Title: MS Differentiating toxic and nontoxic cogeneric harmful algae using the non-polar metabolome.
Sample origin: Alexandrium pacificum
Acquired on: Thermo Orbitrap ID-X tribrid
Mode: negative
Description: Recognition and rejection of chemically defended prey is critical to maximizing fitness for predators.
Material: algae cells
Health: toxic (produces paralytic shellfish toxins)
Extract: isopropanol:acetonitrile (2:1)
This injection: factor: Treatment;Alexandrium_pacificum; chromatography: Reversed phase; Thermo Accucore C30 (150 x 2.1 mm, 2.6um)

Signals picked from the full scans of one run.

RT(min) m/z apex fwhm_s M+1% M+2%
0.69 330.917 1.4e5 2 - -
0.69 320.888 1.3e5 3 - -
0.70 283.130 6.6e5 12 - -
0.70 327.120 3.3e5 6 18 -
0.71 155.911 6.5e5 7 - -
0.71 182.930 2.7e5 7 - -
0.71 724.506 1.6e5 4 - -
0.71 516.083 1.1e5 8 - -
0.72 226.966 5.5e5 8 13 -
0.72 715.471 1.9e5 12 - -
0.72 341.947 1.0e5 7 - -
0.73 330.917 5.0e5 6 - -
0.73 322.886 3.6e5 6 26 -
0.73 273.963 3.1e5 9 - -
0.73 215.033 2.7e5 9 - -
0.73 502.918 2.7e5 8 - -
0.73 454.927 2.6e5 8 45 52
0.73 501.921 2.5e5 8 - -
0.73 264.935 2.0e5 7 - -
0.73 475.159 1.8e5 6 - -
0.73 503.919 1.5e5 8 - -
0.73 390.934 1.4e5 7 - -
0.73 576.782 1.2e5 5 - -
0.73 342.943 1.1e5 5 - -
0.73 398.905 1.1e5 6 - -
0.73 502.857 1.1e5 4 - -
0.73 474.036 1.1e5 7 - -
0.73 604.871 1.1e5 7 - -
0.73 435.870 1.0e5 7 - -
0.73 393.901 1.0e5 4 - -
0.74 444.898 6.2e5 6 36 70
0.74 257.897 4.8e5 6 17 10
0.74 483.861 4.6e5 5 8 27
0.74 281.918 3.5e5 7 22 -
0.74 310.860 2.8e5 6 28 -
0.74 588.808 2.4e5 4 44 -
0.74 596.839 2.4e5 6 - -
0.74 587.811 2.3e5 4 - -
0.74 346.824 1.9e5 5 34 -
0.74 560.875 1.8e5 6 45 35
0.74 476.826 1.7e5 4 49 -
0.74 388.876 1.5e5 6 - -
0.74 550.848 1.4e5 6 - -
0.74 598.837 1.4e5 6 - -
0.74 939.642 1.4e5 7 - -
0.74 424.841 1.3e5 5 - -
0.74 296.851 1.3e5 6 - -
0.74 548.851 1.3e5 6 47 -
0.74 438.864 1.2e5 6 - -
0.74 288.820 1.2e5 6 - -
0.74 224.966 1.1e5 6 - -
0.74 568.907 1.1e5 6 - -
0.74 224.907 1.1e5 6 - -
0.75 370.876 7.3e5 6 29 20
0.75 472.831 7.0e5 4 47 60
0.75 358.850 6.3e5 5 29 51
0.75 248.865 4.7e5 6 16 14
0.75 484.857 3.8e5 6 33 32
0.75 340.946 3.4e5 8 - -
0.75 332.915 3.2e5 7 19 22
0.75 586.810 2.7e5 5 - -
0.75 494.886 2.5e5 6 34 27
0.75 222.969 2.3e5 7 - -
0.75 594.842 2.1e5 5 52 -
0.75 212.940 2.0e5 6 - -
0.75 390.873 1.7e5 4 - -
0.75 163.002 1.7e5 6 - -
0.75 222.815 1.6e5 4 - -
0.75 298.849 1.6e5 6 - -
0.75 326.920 1.5e5 6 27 78
0.75 150.947 1.4e5 6 - -
0.75 504.855 1.3e5 4 - -
0.75 540.819 1.2e5 6 - -
0.75 606.869 1.2e5 6 56 -
0.75 494.826 1.2e5 4 - -
0.75 266.865 1.1e5 4 - -
0.75 578.779 1.1e5 4 - -
0.76 500.920 5.0e5 8 - -
0.76 470.834 4.5e5 5 - -
0.76 320.889 4.3e5 6 25 -
0.76 356.852 4.1e5 6 37 -
0.76 312.857 3.7e5 6 20 45
0.76 348.821 2.9e5 5 32 65
0.76 434.869 2.5e5 6 - -
0.76 462.802 2.5e5 5 - -
0.76 238.835 2.4e5 6 25 21
0.76 471.835 2.3e5 5 - -
0.76 289.949 2.2e5 7 27 30
0.76 224.812 2.2e5 4 - -
0.76 269.892 2.1e5 8 27 91
0.76 464.799 1.8e5 5 - -
0.76 584.813 1.8e5 5 - -
0.76 389.937 1.8e5 9 - -
0.76 426.838 1.7e5 5 - -
0.76 380.844 1.6e5 4 - -
0.76 460.805 1.6e5 5 43 -
0.76 318.889 1.5e5 5 - -
0.76 336.949 1.5e5 6 - -
0.76 463.803 1.4e5 4 - -
0.76 173.436 1.4e5 20 - -
0.76 302.828 1.4e5 5 - -
0.76 184.868 1.4e5 4 - -
0.76 274.896 1.4e5 5 - -
0.76 286.822 1.3e5 4 - -
0.76 585.814 1.1e5 5 - -
0.76 316.891 1.1e5 5 - -
0.76 324.883 1.1e5 6 - -
0.76 428.835 1.1e5 4 - -
0.76 454.770 1.1e5 4 - -
0.77 279.921 7.3e5 7 22 -
0.77 157.908 4.9e5 7 13 -
0.77 436.867 3.2e5 6 34 -
0.77 493.890 2.6e5 7 - -
0.77 206.908 2.2e5 6 23 58
0.77 226.809 1.6e5 4 - -
0.77 152.973 1.6e5 6 - -
0.77 154.970 1.4e5 6 - -
0.77 214.937 1.4e5 5 - -
0.77 361.848 1.4e5 4 - -
0.77 597.840 1.3e5 6 - -
0.77 152.944 1.3e5 6 - -
0.77 590.805 1.2e5 4 - -
0.77 283.915 1.2e5 5 - -
0.77 347.050 1.1e5 5 - -
0.78 165.940 1.8e5 8 - -
0.78 558.878 1.7e5 7 - -
0.78 331.918 1.3e5 7 - -
0.78 559.879 1.1e5 6 - -
0.79 243.099 3.8e5 11 - -
0.79 258.062 3.2e5 6 - -
0.79 714.477 2.2e5 12 - -
0.79 232.998 1.9e5 8 - -
0.79 239.033 1.2e5 5 - -
0.80 388.937 7.2e5 9 - -
0.80 310.070 6.3e5 9 21 29
0.80 173.030 3.8e5 13 - -
0.80 216.981 2.1e5 10 - -
0.80 275.960 1.2e5 3 - -
0.80 254.044 1.2e5 7 - -
0.81 216.049 5.6e5 6 - -
0.81 293.080 5.4e5 4 - -
0.81 237.044 3.1e5 6 - -
0.81 294.039 3.0e5 4 - -
0.81 266.044 2.6e5 5 - -
0.81 296.078 2.1e5 4 - -
0.81 220.098 1.9e5 5 - -
0.81 167.002 1.8e5 7 - -
0.81 309.093 1.7e5 4 - -
0.81 295.077 1.7e5 4 - -
0.81 265.039 1.2e5 11 - -
0.82 307.096 5.9e5 4 - -
0.82 365.137 4.1e5 5 19 28
0.82 363.121 3.9e5 5 - -
0.82 335.127 3.1e5 5 - -
0.82 351.121 3.0e5 5 - -
0.82 379.116 2.8e5 4 - -
0.82 409.164 2.4e5 5 - -
0.82 349.106 2.0e5 5 - -
0.82 361.142 1.9e5 4 - -
0.82 363.158 1.9e5 5 - -
0.82 192.067 1.7e5 6 - -
0.82 295.119 1.4e5 7 - -
0.82 279.101 1.4e5 3 - -
0.82 337.106 1.3e5 4 - -
0.82 323.127 1.3e5 6 - -
0.82 437.159 1.2e5 6 - -
0.82 319.095 1.2e5 6 - -
0.82 319.132 1.1e5 3 - -
0.82 303.101 1.1e5 4 - -
0.82 345.111 1.1e5 3 - -
0.82 332.150 1.1e5 4 - -
0.82 326.065 1.1e5 4 - -
0.82 323.090 1.1e5 3 - -
0.82 379.134 1.1e5 5 - -
0.82 409.181 1.1e5 4 - -
0.82 367.116 1.1e5 3 - -
0.82 280.047 1.0e5 4 - -
0.83 713.474 6.0e5 11 - -
0.83 349.142 4.3e5 4 15 29
0.83 407.148 3.7e5 6 24 37
0.83 377.137 3.2e5 4 - -
0.83 405.169 3.1e5 6 - -
0.83 391.153 3.1e5 5 31 39
0.83 297.134 2.9e5 7 - -
0.83 347.126 2.7e5 3 - -
0.83 375.121 2.6e5 5 - -
0.83 343.131 2.5e5 5 - -
0.83 333.111 2.4e5 4 - -
0.83 419.148 2.3e5 6 - -
0.83 497.335 2.2e5 6 - -
0.83 371.126 2.2e5 3 - -
0.83 393.132 2.2e5 6 - -
0.83 447.180 2.1e5 6 41 -
0.83 367.153 1.9e5 3 - -
0.83 473.195 1.9e5 3 - -
0.83 353.137 1.8e5 4 - -
0.83 361.106 1.8e5 6 - -
0.83 477.190 1.7e5 6 - -
0.83 401.137 1.7e5 6 - -
0.83 435.143 1.7e5 4 - -
